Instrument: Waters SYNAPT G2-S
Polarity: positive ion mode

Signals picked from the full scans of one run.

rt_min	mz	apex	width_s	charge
17.06	537.524	1.7e4	29	-
17.11	942.848	1.7e4	12	-
17.11	523.508	1.0e4	38	-
17.16	878.817	1.5e6	12	1
17.16	579.534	1.1e6	12	1
17.16	852.802	1.0e6	9	1
17.16	904.832	8.3e5	12	1
17.16	605.550	5.9e5	12	1
17.16	883.772	4.1e5	12	1
17.16	899.746	4.0e5	12	1
17.16	857.756	3.3e5	15	1
17.16	873.730	2.8e5	15	1
17.16	925.762	2.3e5	12	1
17.16	909.788	2.2e5	12	1
17.16	930.848	1.4e5	15	1
17.16	631.565	7.7e4	12	1
17.16	577.555	2.0e4	29	-
17.16	551.539	1.9e4	29	-
17.16	549.524	1.0e4	58	-
17.16	561.560	9.3e3	26	-
17.21	951.778	4.2e4	18	1
17.21	935.802	3.9e4	18	1
17.21	956.864	3.6e4	15	1
17.21	657.581	8.3e3	18	-
17.26	892.832	3.3e5	12	1
17.26	866.816	3.2e5	12	1
17.26	593.550	1.4e5	24	1
17.26	871.771	1.2e5	12	1
17.26	913.762	1.2e5	17	1
17.26	897.787	1.2e5	12	1
17.26	887.745	1.1e5	12	1
17.26	619.566	5.2e4	29	1
17.26	411.396	1.7e4	29	-
17.31	918.849	1.6e5	14	1
17.31	939.778	6.8e4	14	1
17.31	565.556	6.0e4	14	1
17.31	923.802	5.7e4	14	-
17.31	944.863	4.1e4	14	-
17.31	617.586	2.1e4	20	-
17.31	645.581	1.1e4	21	-
17.31	853.671	6.9e3	61	-
17.36	591.570	5.9e4	26	1
17.44	906.848	6.1e5	14	1
17.44	932.863	3.2e5	11	1
17.44	880.832	2.7e5	14	1
17.44	927.778	2.1e5	14	1
17.44	911.803	1.9e5	14	1
17.44	958.879	1.1e5	17	1
17.44	937.818	9.8e4	17	1
17.44	633.581	9.6e4	26	1
17.44	885.785	9.5e4	17	1
17.44	901.762	9.3e4	17	1
17.44	979.808	3.7e4	14	1
17.44	963.835	3.3e4	14	-
17.44	659.597	2.8e4	26	1
17.44	579.570	2.0e4	26	-
17.49	894.849	2.2e5	14	1
17.49	953.793	1.1e5	14	1
17.49	899.801	8.9e4	14	-
17.49	915.776	8.4e4	14	-
17.54	920.864	4.6e5	12	1
17.54	941.793	2.0e5	12	1
17.54	925.819	1.6e5	12	1
17.54	621.581	8.3e4	26	1
17.54	647.596	5.6e4	29	1
17.54	673.613	1.1e4	20	-
17.59	946.880	2.5e5	12	1
17.59	675.629	1.3e5	26	1
17.59	967.809	8.8e4	12	1
17.59	951.834	7.8e4	12	1
17.59	972.896	3.7e4	12	1
17.59	593.586	3.5e4	12	1
17.59	619.602	2.6e4	21	1
17.59	993.826	1.6e4	12	-
17.59	977.849	1.3e4	12	-
17.64	908.864	6.9e5	12	1
17.64	607.566	2.6e5	12	1
17.64	929.793	2.5e5	12	1
17.64	913.819	2.2e5	12	1
17.64	635.597	2.2e5	23	1
17.64	687.628	2.9e4	26	1
17.69	934.880	1.1e6	9	1
17.69	663.628	5.0e5	23	1
17.69	960.895	4.2e5	12	1
17.69	955.809	3.1e5	12	1
17.69	939.835	2.8e5	12	1
17.69	661.612	2.0e5	26	1
17.69	981.825	1.3e5	12	1
17.69	965.849	1.1e5	12	1
17.69	986.912	7.0e4	12	1
17.69	1007.840	2.5e4	12	-
17.69	425.399	2.4e4	37	-
17.69	991.866	2.0e4	12	-
17.69	715.659	2.0e4	23	-
17.74	922.880	4.1e5	12	1
17.74	649.612	2.3e5	24	1
17.74	689.644	2.0e5	26	1
17.74	943.809	1.6e5	12	1
17.74	927.834	1.4e5	12	1
17.74	701.645	1.5e4	21	-
